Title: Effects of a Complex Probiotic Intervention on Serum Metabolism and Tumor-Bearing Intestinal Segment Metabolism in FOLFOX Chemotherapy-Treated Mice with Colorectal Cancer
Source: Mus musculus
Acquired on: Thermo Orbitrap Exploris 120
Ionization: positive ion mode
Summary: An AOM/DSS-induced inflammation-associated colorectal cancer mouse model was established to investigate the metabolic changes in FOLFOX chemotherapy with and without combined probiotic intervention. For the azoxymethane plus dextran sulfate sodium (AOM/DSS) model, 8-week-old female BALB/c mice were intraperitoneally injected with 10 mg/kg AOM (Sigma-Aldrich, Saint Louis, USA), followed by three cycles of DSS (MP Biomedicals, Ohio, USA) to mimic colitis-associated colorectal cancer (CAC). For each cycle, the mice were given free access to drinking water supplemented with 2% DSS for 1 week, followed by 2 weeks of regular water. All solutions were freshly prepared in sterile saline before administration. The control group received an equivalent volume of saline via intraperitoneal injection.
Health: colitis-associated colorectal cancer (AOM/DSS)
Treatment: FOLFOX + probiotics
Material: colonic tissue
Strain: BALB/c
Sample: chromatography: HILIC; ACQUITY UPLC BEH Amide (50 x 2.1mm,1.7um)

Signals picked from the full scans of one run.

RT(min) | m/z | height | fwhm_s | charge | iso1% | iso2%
1.84 | 516.298 | 3.6e6 | 4 | 1 | 33 | -
1.85 | 438.297 | 6.1e7 | 4 | 1 | 23 | 4
1.85 | 836.543 | 1.3e7 | 5 | 1 | 49 | 23
1.85 | 552.402 | 5.6e6 | 4 | 1 | 37 | -
1.85 | 572.370 | 3.7e6 | 4 | 1 | 32 | -
1.86 | 550.386 | 2.0e7 | 4 | 1 | 32 | -
1.86 | 812.543 | 1.5e7 | 5 | 1 | 49 | 21
1.86 | 840.574 | 3.1e6 | 5 | 1 | 43 | -
1.87 | 719.569 | 1.2e7 | 5 | 1 | 37 | -
1.87 | 538.386 | 1.0e7 | 3 | 1 | 27 | 5
1.87 | 631.122 | 8.6e6 | 3 | 1 | 24 | -
1.87 | 478.293 | 4.5e6 | 4 | 1 | 28 | -
1.87 | 880.590 | 4.3e6 | 3 | 1 | 57 | -
1.87 | 878.573 | 3.7e6 | 3 | 1 | 51 | -
1.87 | 787.667 | 3.7e6 | 9 | 1 | 46 | 13
1.88 | 524.369 | 1.0e9 | 4 | 1 | 29 | 5
1.88 | 548.371 | 1.7e7 | 3 | 1 | 32 | -
1.88 | 788.543 | 6.7e6 | 3 | 1 | 46 | -
1.88 | 790.558 | 6.6e6 | 3 | 1 | 45 | -
1.88 | 721.585 | 6.4e6 | 5 | 1 | 41 | 9
1.88 | 536.370 | 3.1e6 | 4 | 1 | 27 | -
1.89 | 522.355 | 2.1e8 | 4 | 1 | 30 | -
1.89 | 546.353 | 2.4e7 | 3 | 1 | 31 | -
1.89 | 562.326 | 1.5e7 | 3 | 1 | 30 | 10
1.89 | 1047.733 | 1.3e7 | 3 | 1 | 53 | 21
1.89 | 464.336 | 7.0e6 | 4 | 1 | 25 | -
1.89 | 470.384 | 6.8e6 | 3 | 1 | 30 | -
1.89 | 1045.718 | 4.6e6 | 3 | 1 | 58 | -
1.89 | 852.558 | 3.0e6 | 3 | 1 | 43 | -
1.90 | 1019.702 | 6.1e6 | 3 | 1 | 53 | 15
1.90 | 466.352 | 4.7e6 | 4 | 1 | 27 | -
1.90 | 353.232 | 3.9e6 | 5 | 1 | 23 | -
1.90 | 560.311 | 3.5e6 | 3 | 1 | 31 | -
1.91 | 137.046 | 1.2e8 | 5 | 1 | 5 | -
1.91 | 269.088 | 8.1e7 | 5 | 1 | 11 | 1
1.91 | 510.355 | 2.9e7 | 4 | 1 | 27 | 4
1.91 | 468.368 | 6.2e6 | 3 | 1 | 28 | -
1.92 | 537.168 | 7.6e7 | 4 | 1 | 23 | 5
1.92 | 444.368 | 3.2e7 | 3 | 1 | 28 | 4
1.92 | 559.150 | 5.2e6 | 6 | 1 | 26 | -
